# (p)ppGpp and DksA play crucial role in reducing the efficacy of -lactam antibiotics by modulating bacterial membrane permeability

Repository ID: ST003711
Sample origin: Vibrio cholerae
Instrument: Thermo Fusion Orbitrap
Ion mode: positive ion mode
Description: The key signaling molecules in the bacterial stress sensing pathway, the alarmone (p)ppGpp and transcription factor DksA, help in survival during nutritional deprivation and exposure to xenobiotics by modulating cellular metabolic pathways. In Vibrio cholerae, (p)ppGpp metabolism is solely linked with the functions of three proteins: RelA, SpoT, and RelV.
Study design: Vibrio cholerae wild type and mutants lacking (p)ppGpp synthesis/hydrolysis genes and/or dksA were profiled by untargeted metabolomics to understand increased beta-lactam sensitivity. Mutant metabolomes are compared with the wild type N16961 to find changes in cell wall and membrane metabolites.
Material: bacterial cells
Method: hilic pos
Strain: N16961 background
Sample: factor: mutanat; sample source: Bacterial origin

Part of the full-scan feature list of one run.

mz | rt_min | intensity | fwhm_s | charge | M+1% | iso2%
618.4446 | 5.47 | 1.0e4 | 9 | - | - | -
304.7428 | 5.47 | 1.0e4 | 16 | - | - | -
421.6685 | 5.47 | 1.0e4 | 7 | - | - | -
363.7098 | 5.47 | 9.8e3 | 34 | - | - | -
620.4415 | 5.47 | 9.2e3 | 11 | - | - | -
558.4884 | 5.47 | 9.1e3 | 12 | - | - | -
297.9049 | 5.47 | 8.8e3 | 9 | - | - | -
289.7772 | 5.47 | 8.3e3 | 30 | - | - | -
183.0615 | 5.47 | 8.3e3 | 44 | - | - | -
526.5405 | 5.47 | 7.3e3 | 28 | - | - | -
616.4470 | 5.47 | 7.1e3 | 9 | - | - | -
155.1179 | 5.47 | 7.1e3 | 11 | - | - | -
184.1809 | 5.47 | 6.2e3 | 48 | - | - | -
450.6107 | 5.47 | 6.0e3 | 7 | - | - | -
530.5351 | 5.47 | 5.9e3 | 9 | - | - | -
518.2821 | 5.47 | 5.8e3 | 18 | - | - | -
448.5885 | 5.47 | 5.8e3 | 9 | - | - | -
323.2986 | 5.47 | 5.6e3 | 29 | - | - | -
193.9980 | 5.50 | 4.1e4 | 9 | - | - | -
170.1288 | 5.50 | 6.9e3 | 62 | - | - | -
289.2374 | 5.50 | 5.9e3 | 30 | - | - | -
384.1533 | 5.50 | 5.6e3 | 11 | - | - | -
537.1660 | 5.50 | 5.4e3 | 34 | - | - | -
215.1390 | 5.53 | 8.4e4 | 12 | 1 | 11 | -
136.0757 | 5.53 | 6.3e4 | 9 | - | - | -
346.1973 | 5.53 | 2.6e4 | 21 | - | - | -
286.1762 | 5.53 | 2.4e4 | 21 | - | - | -
203.0217 | 5.53 | 2.2e4 | 11 | - | - | -
257.9929 | 5.53 | 1.8e4 | 9 | - | - | -
202.1438 | 5.53 | 1.6e4 | 7 | - | - | -
123.0441 | 5.53 | 1.4e4 | 9 | - | - | -
331.9256 | 5.53 | 1.2e4 | 9 | - | - | -
279.0389 | 5.53 | 1.0e4 | 9 | - | - | -
326.2076 | 5.53 | 9.7e3 | 27 | - | - | -
150.0550 | 5.53 | 9.5e3 | 9 | - | - | -
119.0492 | 5.53 | 8.5e3 | 7 | - | - | -
364.1367 | 5.53 | 8.2e3 | 9 | - | - | -
134.0601 | 5.53 | 6.7e3 | 11 | - | - | -
694.4135 | 5.53 | 6.4e3 | 9 | - | - | -
165.0546 | 5.56 | 7.3e4 | 9 | - | - | -
262.9719 | 5.56 | 5.2e4 | 7 | - | - | -
206.0482 | 5.56 | 3.9e4 | 9 | - | - | -
300.9278 | 5.56 | 3.2e4 | 7 | - | - | -
246.9979 | 5.56 | 2.5e4 | 7 | - | - | -
284.9538 | 5.56 | 2.2e4 | 7 | - | - | -
148.0394 | 5.56 | 2.1e4 | 11 | - | - | -
374.8604 | 5.56 | 1.9e4 | 7 | - | - | -
428.1316 | 5.56 | 1.7e4 | 9 | - | - | -
232.0007 | 5.56 | 1.4e4 | 7 | - | - | -
153.1023 | 5.56 | 1.3e4 | 11 | - | - | -
185.9952 | 5.56 | 1.1e4 | 9 | - | - | -
223.1189 | 5.56 | 1.0e4 | 11 | - | - | -
315.9517 | 5.56 | 9.2e3 | 7 | - | - | -
266.1136 | 5.56 | 9.2e3 | 7 | - | - | -
147.0441 | 5.56 | 8.7e3 | 7 | - | - | -
242.0190 | 5.56 | 7.1e3 | 7 | - | - | -
227.2230 | 5.59 | 1.8e4 | 55 | - | - | -
130.0863 | 5.59 | 1.4e4 | 23 | - | - | -
220.1543 | 5.59 | 1.2e4 | 7 | - | - | -
438.8867 | 5.59 | 1.2e4 | 14 | - | - | -
474.2562 | 5.59 | 9.7e3 | 21 | - | - | -
186.1125 | 5.59 | 5.3e3 | 9 | - | - | -
263.0696 | 5.62 | 8.7e4 | 9 | 1 | 12 | -
569.0202 | 5.62 | 7.9e4 | 7 | - | - | -
380.9282 | 5.62 | 5.5e4 | 11 | - | - | -
606.9760 | 5.62 | 5.0e4 | 9 | - | - | -
398.8996 | 5.62 | 4.8e4 | 11 | - | - | -
470.8346 | 5.62 | 4.4e4 | 11 | - | - | -
191.9823 | 5.62 | 4.3e4 | 11 | - | - | -
472.8321 | 5.62 | 4.2e4 | 11 | - | - | -
553.0460 | 5.62 | 3.9e4 | 7 | - | - | -
173.0210 | 5.62 | 3.8e4 | 9 | - | - | -
591.0022 | 5.62 | 3.7e4 | 7 | - | - | -
362.1211 | 5.62 | 3.7e4 | 7 | - | - | -
98.9843 | 5.62 | 3.5e4 | 9 | - | - | -
454.8608 | 5.62 | 3.4e4 | 11 | - | - | -
530.7906 | 5.62 | 2.5e4 | 11 | - | - | -
664.9344 | 5.62 | 2.0e4 | 7 | - | - | -
176.0084 | 5.62 | 1.9e4 | 7 | - | - | -
158.1176 | 5.62 | 1.5e4 | 7 | - | - | -
291.0216 | 5.62 | 1.3e4 | 9 | - | - | -
301.0256 | 5.62 | 1.2e4 | 12 | - | - | -
138.0914 | 5.62 | 1.2e4 | 9 | - | - | -
338.9815 | 5.62 | 1.2e4 | 14 | - | - | -
440.8839 | 5.62 | 1.0e4 | 9 | - | - | -
142.0863 | 5.62 | 9.8e3 | 11 | - | - | -
358.9373 | 5.62 | 9.7e3 | 11 | - | - | -
127.0867 | 5.62 | 9.3e3 | 20 | - | - | -
214.0387 | 5.62 | 8.8e3 | 7 | - | - | -
431.2500 | 5.62 | 7.6e3 | 12 | - | - | -
588.7492 | 5.62 | 7.1e3 | 7 | - | - | -
127.0979 | 5.62 | 6.4e3 | 9 | - | - | -
265.9150 | 5.62 | 6.0e3 | 7 | - | - | -
376.9376 | 5.62 | 6.0e3 | 12 | - | - | -
432.8699 | 5.62 | 5.7e3 | 7 | - | - | -
204.1594 | 5.65 | 2.3e4 | 11 | - | - | -
174.1489 | 5.65 | 1.4e4 | 7 | - | - | -
255.1452 | 5.65 | 7.5e3 | 14 | - | - | -
143.9948 | 5.65 | 6.8e3 | 52 | - | - | -
127.0503 | 5.68 | 1.7e4 | 14 | - | - | -
199.0012 | 5.68 | 1.5e4 | 43 | - | - | -
300.2017 | 5.68 | 9.2e3 | 105 | - | - | -
84.0809 | 5.68 | 7.8e3 | 48 | - | - | -
200.9967 | 5.68 | 7.4e3 | 25 | - | - | -
254.9304 | 5.68 | 6.8e3 | 9 | - | - | -
372.6585 | 5.68 | 6.1e3 | 11 | - | - | -
165.0509 | 5.71 | 7.4e4 | 48 | 1 | 12 | 14
98.9755 | 5.71 | 2.2e4 | 46 | - | - | -
236.9153 | 5.71 | 2.0e4 | 32 | - | - | -
142.0350 | 5.71 | 1.7e4 | 53 | - | - | -
166.1339 | 5.71 | 1.7e4 | 7 | - | - | -
104.9924 | 5.71 | 1.2e4 | 37 | - | - | -
124.0244 | 5.71 | 1.0e4 | 52 | - | - | -
278.9519 | 5.71 | 9.8e3 | 27 | - | - | -
372.9467 | 5.71 | 8.5e3 | 14 | - | - | -
224.7931 | 5.71 | 7.4e3 | 11 | - | - | -
185.0213 | 5.71 | 6.5e3 | 43 | - | - | -
456.6025 | 5.71 | 6.3e3 | 11 | - | - | -
222.9406 | 5.71 | 5.9e3 | 7 | - | - | -
361.7125 | 5.71 | 5.8e3 | 12 | - | - | -
172.9079 | 5.71 | 5.5e3 | 12 | - | - | -
204.9276 | 5.71 | 5.3e3 | 20 | - | - | -
114.8939 | 5.74 | 4.3e4 | 59 | - | - | -
196.9524 | 5.74 | 4.1e4 | 36 | - | - | -
174.1601 | 5.74 | 3.6e4 | 53 | - | - | -
296.0296 | 5.74 | 3.2e4 | 14 | - | - | -
146.1652 | 5.74 | 2.9e4 | 39 | - | - | -
388.9206 | 5.74 | 1.5e4 | 14 | - | - | -
278.9556 | 5.74 | 1.5e4 | 23 | - | - | -
177.0870 | 5.74 | 1.5e4 | 9 | - | - | -
242.7948 | 5.74 | 1.1e4 | 21 | - | - | -
246.8405 | 5.74 | 1.0e4 | 23 | - | - | -
217.1183 | 5.74 | 9.0e3 | 12 | - | - | -
318.7247 | 5.74 | 8.8e3 | 16 | - | - | -
316.9204 | 5.74 | 8.7e3 | 27 | - | - | -
112.9785 | 5.74 | 8.7e3 | 39 | - | - | -
175.1077 | 5.74 | 8.2e3 | 7 | - | - | -
528.5379 | 5.74 | 7.9e3 | 7 | - | - | -
300.7535 | 5.74 | 7.2e3 | 12 | - | - | -
279.0030 | 5.74 | 7.0e3 | 11 | - | - | -
295.1289 | 5.74 | 7.0e3 | 9 | - | - | -
171.1128 | 5.74 | 6.9e3 | 21 | - | - | -
176.0230 | 5.74 | 6.1e3 | 12 | - | - | -
296.9277 | 5.74 | 6.0e3 | 18 | - | - | -
235.1904 | 5.74 | 5.7e3 | 23 | - | - | -
376.6780 | 5.74 | 5.6e3 | 9 | - | - | -
464.8505 | 5.74 | 5.5e3 | 7 | - | - | -
483.0762 | 5.74 | 5.4e3 | 12 | - | - | -
116.9860 | 5.74 | 5.3e3 | 21 | - | - | -
200.0230 | 5.77 | 7.8e4 | 39 | 1 | 7 | -
158.0125 | 5.77 | 7.4e4 | 48 | - | - | -
279.0934 | 5.77 | 5.3e4 | 301 | - | - | -
262.9719 | 5.77 | 4.3e4 | 9 | - | - | -
314.9880 | 5.77 | 3.9e4 | 14 | - | - | -
206.0482 | 5.77 | 3.5e4 | 9 | - | - | -
122.9246 | 5.77 | 2.8e4 | 60 | - | - | -
120.9663 | 5.77 | 2.6e4 | 43 | - | - | -
299.0140 | 5.77 | 1.7e4 | 16 | - | - | -
199.0390 | 5.77 | 1.3e4 | 41 | - | - | -
129.1387 | 5.77 | 1.3e4 | 21 | - | - | -
358.8866 | 5.77 | 1.2e4 | 7 | - | - | -
145.0972 | 5.77 | 1.2e4 | 16 | - | - | -
213.9345 | 5.77 | 1.0e4 | 18 | - | - | -
164.0918 | 5.77 | 1.0e4 | 7 | - | - | -
462.8531 | 5.77 | 9.4e3 | 12 | - | - | -
270.8849 | 5.77 | 8.7e3 | 28 | - | - | -
380.6724 | 5.77 | 7.8e3 | 16 | - | - | -
618.4446 | 5.77 | 7.2e3 | 11 | - | - | -
172.0757 | 5.77 | 7.0e3 | 11 | - | - | -
530.5353 | 5.77 | 6.3e3 | 9 | - | - | -
620.4416 | 5.77 | 6.2e3 | 11 | - | - | -
144.9275 | 5.77 | 6.2e3 | 16 | - | - | -
446.8792 | 5.77 | 6.1e3 | 9 | - | - | -
357.2402 | 5.77 | 6.0e3 | 44 | - | - | -
218.0337 | 5.77 | 6.0e3 | 11 | - | - | -
229.1547 | 5.80 | 6.4e4 | 9 | - | - | -
218.9432 | 5.80 | 6.2e4 | 30 | - | - | -
160.9014 | 5.80 | 3.8e4 | 21 | - | - | -
294.9294 | 5.80 | 3.4e4 | 25 | - | - | -
534.2772 | 5.80 | 1.8e4 | 9 | - | - | -
178.8735 | 5.80 | 1.7e4 | 18 | - | - | -
403.2189 | 5.80 | 1.3e4 | 11 | - | - | -
433.2295 | 5.80 | 1.3e4 | 11 | - | - | -
546.5090 | 5.80 | 1.1e4 | 14 | - | - | -
220.9414 | 5.80 | 1.1e4 | 21 | - | - | -
244.7920 | 5.80 | 1.1e4 | 14 | - | - | -
243.1340 | 5.80 | 1.1e4 | 11 | - | - | -
154.0050 | 5.80 | 1.0e4 | 55 | - | - | -
202.9693 | 5.80 | 9.8e3 | 21 | - | - | -
169.0374 | 5.80 | 9.7e3 | 69 | - | - | -
490.2510 | 5.80 | 9.7e3 | 11 | - | - | -
184.0455 | 5.80 | 9.7e3 | 46 | - | - | -
332.8943 | 5.80 | 8.8e3 | 20 | - | - | -
504.2665 | 5.80 | 8.2e3 | 20 | - | - | -
390.9180 | 5.80 | 7.9e3 | 12 | - | - | -
602.4709 | 5.80 | 7.5e3 | 9 | - | - | -
347.7358 | 5.80 | 7.2e3 | 9 | - | - | -
151.0965 | 5.80 | 7.0e3 | 140 | - | - | -
73.0762 | 5.80 | 6.3e3 | 37 | - | - | -
158.9965 | 5.80 | 6.2e3 | 23 | - | - | -
201.1234 | 5.80 | 5.9e3 | 14 | - | - | -
308.7666 | 5.80 | 5.7e3 | 11 | - | - | -
268.8314 | 5.80 | 5.5e3 | 16 | - | - | -
198.9505 | 5.80 | 5.4e3 | 14 | - | - | -
94.9297 | 5.83 | 5.3e4 | 25 | - | - | -
209.1285 | 5.83 | 3.2e4 | 9 | - | - | -
362.1922 | 5.83 | 1.7e4 | 14 | - | - | -
463.2399 | 5.83 | 1.3e4 | 7 | - | - | -
302.7507 | 5.83 | 1.0e4 | 18 | - | - | -
226.8208 | 5.83 | 9.2e3 | 20 | - | - | -
220.9016 | 5.83 | 8.7e3 | 53 | - | - | -
220.0638 | 5.83 | 7.0e3 | 11 | - | - | -
324.7406 | 5.83 | 6.2e3 | 12 | - | - | -
162.8995 | 5.83 | 5.8e3 | 18 | - | - | -
176.8753 | 5.85 | 8.1e4 | 21 | - | - | -
332.1816 | 5.85 | 3.6e4 | 11 | - | - | -
303.1663 | 5.85 | 1.7e4 | 12 | - | - | -
213.2074 | 5.85 | 1.7e4 | 50 | - | - | -
130.0976 | 5.85 | 1.4e4 | 73 | - | - | -
320.8708 | 5.85 | 1.2e4 | 7 | - | - | -
79.9899 | 5.85 | 1.2e4 | 73 | - | - | -
528.3029 | 5.85 | 1.1e4 | 9 | - | - | -
260.1857 | 5.85 | 1.1e4 | 7 | - | - | -
429.2341 | 5.85 | 1.1e4 | 11 | - | - | -
169.1336 | 5.85 | 1.1e4 | 195 | - | - | -
199.1917 | 5.85 | 9.7e3 | 32 | - | - | -
316.7274 | 5.85 | 7.2e3 | 28 | - | - | -
323.0987 | 5.88 | 3.2e4 | 9 | - | - | -
348.1765 | 5.88 | 2.8e4 | 9 | - | - | -
262.9121 | 5.88 | 2.5e4 | 9 | 3 | 24 | -
184.1444 | 5.88 | 2.5e4 | 14 | - | - | -
251.9671 | 5.88 | 1.9e4 | 7 | - | - | -
246.9382 | 5.88 | 1.9e4 | 9 | - | - | -
336.8447 | 5.88 | 1.5e4 | 9 | - | - | -
178.9507 | 5.88 | 1.5e4 | 7 | - | - | -
224.9562 | 5.88 | 1.4e4 | 7 | - | - | -
279.1005 | 5.88 | 1.1e4 | 7 | - | - | -
207.0975 | 5.88 | 1.1e4 | 7 | - | - | -
208.9823 | 5.88 | 1.0e4 | 7 | - | - | -
460.2402 | 5.88 | 1.0e4 | 16 | - | - | -
419.2138 | 5.88 | 9.3e3 | 9 | - | - | -
96.9279 | 5.88 | 9.3e3 | 25 | - | - | -
168.8622 | 5.88 | 8.9e3 | 16 | - | - | -
361.0546 | 5.88 | 8.6e3 | 7 | - | - | -
386.1326 | 5.88 | 7.2e3 | 7 | - | - | -
223.1190 | 5.91 | 8.6e4 | 9 | 1 | 12 | -
259.0924 | 5.91 | 3.3e4 | 7 | - | - | -
335.0043 | 5.91 | 2.9e4 | 7 | - | - | -
824.1204 | 5.91 | 2.6e4 | 5 | - | - | -
85.0762 | 5.91 | 2.4e4 | 9 | - | - | -
299.1005 | 5.91 | 1.9e4 | 9 | - | - | -
297.2398 | 5.91 | 1.6e4 | 85 | - | - | -
213.0870 | 5.91 | 1.3e4 | 7 | - | - | -
389.2031 | 5.91 | 1.3e4 | 12 | - | - | -
405.1982 | 5.91 | 1.1e4 | 9 | - | - | -
269.1497 | 5.91 | 1.1e4 | 18 | - | - | -
237.0039 | 5.91 | 1.0e4 | 7 | - | - | -
445.2293 | 5.91 | 9.7e3 | 7 | - | - | -
191.1034 | 5.91 | 9.3e3 | 23 | - | - | -
248.1242 | 5.91 | 9.2e3 | 7 | - | - | -
199.2057 | 5.91 | 6.6e3 | 25 | - | - | -
216.0867 | 5.91 | 6.3e3 | 9 | - | - | -
248.1857 | 5.91 | 5.9e3 | 7 | - | - | -
102.1278 | 5.91 | 5.9e3 | 12 | - | - | -
148.0427 | 5.94 | 7.6e4 | 7 | - | - | -
318.1660 | 5.94 | 7.0e4 | 9 | 1 | 16 | -
143.0815 | 5.94 | 5.7e4 | 7 | - | - | -
322.8291 | 5.94 | 5.1e4 | 7 | - | - | -
284.8732 | 5.94 | 3.8e4 | 7 | - | - | -
306.8551 | 5.94 | 3.7e4 | 7 | - | - | -
163.0714 | 5.94 | 3.6e4 | 9 | - | - | -
344.0911 | 5.94 | 3.3e4 | 7 | - | - | -
324.8266 | 5.94 | 2.9e4 | 7 | - | - | -
810.1331 | 5.94 | 2.2e4 | 11 | - | - | -
308.8527 | 5.94 | 1.9e4 | 7 | - | - | -
382.7851 | 5.94 | 1.8e4 | 7 | - | - | -
398.7590 | 5.94 | 1.7e4 | 9 | - | - | -
396.7617 | 5.94 | 1.7e4 | 7 | - | - | -
268.8992 | 5.94 | 1.6e4 | 7 | - | - | -
380.7877 | 5.94 | 1.6e4 | 7 | - | - | -
337.0563 | 5.94 | 1.5e4 | 7 | - | - | -
218.1135 | 5.94 | 1.4e4 | 7 | - | - | -
314.2173 | 5.94 | 1.1e4 | 52 | - | - | -
290.8811 | 5.94 | 1.1e4 | 7 | - | - | -
390.9882 | 5.94 | 9.7e3 | 7 | - | - | -
157.0972 | 5.94 | 8.9e3 | 7 | - | - | -
78.9558 | 5.94 | 8.3e3 | 23 | - | - | -
355.0115 | 5.97 | 7.2e4 | 9 | - | - | -
232.9225 | 5.97 | 7.0e4 | 7 | - | - | -
357.0084 | 5.97 | 4.0e4 | 9 | - | - | -
212.9387 | 5.97 | 2.8e4 | 7 | - | - | -
359.0072 | 5.97 | 2.7e4 | 9 | - | - | -
307.0440 | 5.97 | 2.6e4 | 16 | - | - | -
318.0949 | 5.97 | 2.4e4 | 7 | - | - | -
392.9675 | 5.97 | 2.2e4 | 7 | - | - | -
375.1875 | 5.97 | 2.0e4 | 14 | - | - | -
358.1974 | 5.97 | 1.8e4 | 16 | - | - | -
334.1609 | 5.97 | 1.7e4 | 16 | - | - | -
394.9644 | 5.97 | 1.6e4 | 7 | - | - | -
190.1074 | 5.97 | 1.4e4 | 9 | - | - | -
376.1018 | 5.97 | 1.4e4 | 21 | - | - | -
311.8922 | 5.97 | 1.3e4 | 7 | - | - | -
259.2268 | 5.97 | 1.3e4 | 204 | - | - | -
115.0867 | 5.97 | 1.2e4 | 16 | - | - | -
430.9236 | 5.97 | 1.1e4 | 7 | - | - | -
265.0853 | 5.97 | 1.1e4 | 5 | - | - | -
434.3127 | 5.97 | 9.3e3 | 23 | - | - | -
446.2246 | 5.97 | 8.6e3 | 9 | - | - | -
115.0503 | 5.97 | 6.2e3 | 14 | - | - | -
264.2534 | 5.97 | 5.9e3 | 101 | - | - | -
756.0221 | 6.00 | 5.8e4 | 7 | - | - | -
220.0816 | 6.00 | 3.0e4 | 11 | - | - | -
347.1450 | 6.00 | 2.9e4 | 7 | - | - | -
250.0921 | 6.00 | 2.2e4 | 7 | - | - | -
236.1493 | 6.00 | 1.5e4 | 14 | - | - | -
195.1128 | 6.00 | 1.4e4 | 12 | - | - | -
304.1504 | 6.00 | 1.4e4 | 23 | - | - | -
423.2351 | 6.00 | 1.4e4 | 14 | - | - | -
361.1718 | 6.00 | 1.4e4 | 14 | - | - | -
396.9631 | 6.00 | 9.5e3 | 7 | - | - | -
719.3094 | 6.03 | 8.0e4 | 7 | 1 | 29 | -
923.7117 | 6.03 | 5.5e4 | 9 | - | - | -
189.1234 | 6.03 | 4.7e4 | 9 | - | - | -
359.2653 | 6.03 | 4.7e4 | 9 | - | - | -
923.4617 | 6.03 | 4.1e4 | 12 | 1 | 35 | -
469.2771 | 6.03 | 3.9e4 | 28 | 1 | 28 | -
242.0538 | 6.03 | 3.5e4 | 7 | - | - | -
227.1139 | 6.03 | 3.3e4 | 9 | - | - | -
206.1023 | 6.03 | 3.3e4 | 11 | - | - | -
702.0920 | 6.03 | 3.2e4 | 7 | - | - | -
598.0355 | 6.03 | 3.0e4 | 7 | - | - | -
261.9281 | 6.03 | 2.6e4 | 7 | - | - | -
290.9433 | 6.03 | 2.2e4 | 7 | - | - | -
924.2127 | 6.03 | 2.1e4 | 7 | - | - | -
393.0300 | 6.03 | 1.9e4 | 7 | - | - | -
215.1391 | 6.03 | 1.7e4 | 7 | - | - | -
256.0695 | 6.03 | 1.7e4 | 14 | - | - | -
288.1554 | 6.03 | 1.7e4 | 14 | - | - | -
344.1566 | 6.03 | 1.6e4 | 7 | - | - | -
175.1329 | 6.03 | 1.3e4 | 117 | - | - | -
172.0968 | 6.03 | 7.7e3 | 9 | - | - | -
225.9703 | 6.06 | 7.6e4 | 7 | - | - | -
327.1066 | 6.06 | 5.8e4 | 9 | - | - | -
333.0607 | 6.06 | 5.7e4 | 7 | - | - | -
375.1148 | 6.06 | 5.6e4 | 5 | - | - | -
290.1347 | 6.06 | 5.2e4 | 9 | - | - | -
757.2654 | 6.06 | 5.1e4 | 7 | - | - | -
563.1389 | 6.06 | 4.1e4 | 7 | - | - | -
148.0776 | 6.06 | 4.1e4 | 7 | - | - | -
648.2725 | 6.06 | 4.0e4 | 5 | - | - | -
192.0243 | 6.06 | 3.7e4 | 9 | - | - | -
235.1540 | 6.06 | 2.9e4 | 283 | - | - | -
314.1460 | 6.06 | 2.1e4 | 7 | - | - | -
384.1879 | 6.06 | 2.1e4 | 12 | - | - | -
192.1594 | 6.06 | 2.0e4 | 7 | - | - | -
923.2114 | 6.06 | 1.9e4 | 9 | - | - | -
927.9617 | 6.06 | 1.8e4 | 7 | - | - | -
316.1503 | 6.06 | 1.8e4 | 14 | - | - | -
286.0801 | 6.06 | 1.7e4 | 5 | - | - | -
927.7108 | 6.06 | 1.7e4 | 7 | - | - | -
274.1398 | 6.06 | 1.2e4 | 19 | - | - | -
280.1027 | 6.06 | 1.1e4 | 7 | - | - | -
275.1244 | 6.06 | 9.7e3 | 9 | - | - | -
344.1818 | 6.09 | 6.0e4 | 7 | - | - | -
662.9135 | 6.09 | 5.4e4 | 9 | 2 | 91 | -
457.1119 | 6.09 | 5.1e4 | 11 | 1 | 24 | -
146.0812 | 6.09 | 4.5e4 | 9 | - | - | -
328.0907 | 6.09 | 4.1e4 | 7 | - | - | -
273.2424 | 6.09 | 3.4e4 | 255 | - | - | -
227.0339 | 6.09 | 3.2e4 | 11 | - | - | -
85.0285 | 6.09 | 3.0e4 | 7 | - | - | -
289.1507 | 6.09 | 2.6e4 | 7 | - | - | -
257.0535 | 6.09 | 2.6e4 | 7 | - | - | -
131.0469 | 6.09 | 2.6e4 | 7 | - | - | -
162.1125 | 6.09 | 2.3e4 | 14 | - | - | -
545.2355 | 6.09 | 2.3e4 | 7 | - | - | -
370.1724 | 6.09 | 2.0e4 | 7 | - | - | -
177.0870 | 6.09 | 1.9e4 | 7 | - | - | -
134.0812 | 6.09 | 1.8e4 | 11 | - | - | -
252.1887 | 6.09 | 1.7e4 | 87 | - | - | -
358.1013 | 6.09 | 1.6e4 | 7 | - | - | -
277.1395 | 6.09 | 1.5e4 | 9 | - | - | -
174.1278 | 6.09 | 1.3e4 | 85 | - | - | -
285.1446 | 6.09 | 1.2e4 | 7 | - | - | -
222.1125 | 6.09 | 1.2e4 | 55 | - | - | -
333.0520 | 6.09 | 1.2e4 | 7 | - | - | -
227.1027 | 6.09 | 1.2e4 | 9 | - | - | -
208.1333 | 6.09 | 1.0e4 | 37 | - | - | -
320.2877 | 6.09 | 1.0e4 | 230 | - | - | -
276.2534 | 6.09 | 8.1e3 | 67 | - | - | -
405.0096 | 6.12 | 8.3e4 | 9 | - | - | -
213.0272 | 6.12 | 7.5e4 | 7 | - | - | -
147.5830 | 6.12 | 6.9e4 | 7 | - | - | -
148.5404 | 6.12 | 6.6e4 | 7 | - | - | -
262.1034 | 6.12 | 5.6e4 | 7 | - | - | -
231.0973 | 6.12 | 5.3e4 | 7 | - | - | -
846.3128 | 6.12 | 4.7e4 | 5 | - | - | -
157.0609 | 6.12 | 4.6e4 | 7 | - | - | -
476.1876 | 6.12 | 4.5e4 | 5 | - | - | -
312.1078 | 6.12 | 4.4e4 | 7 | - | - | -
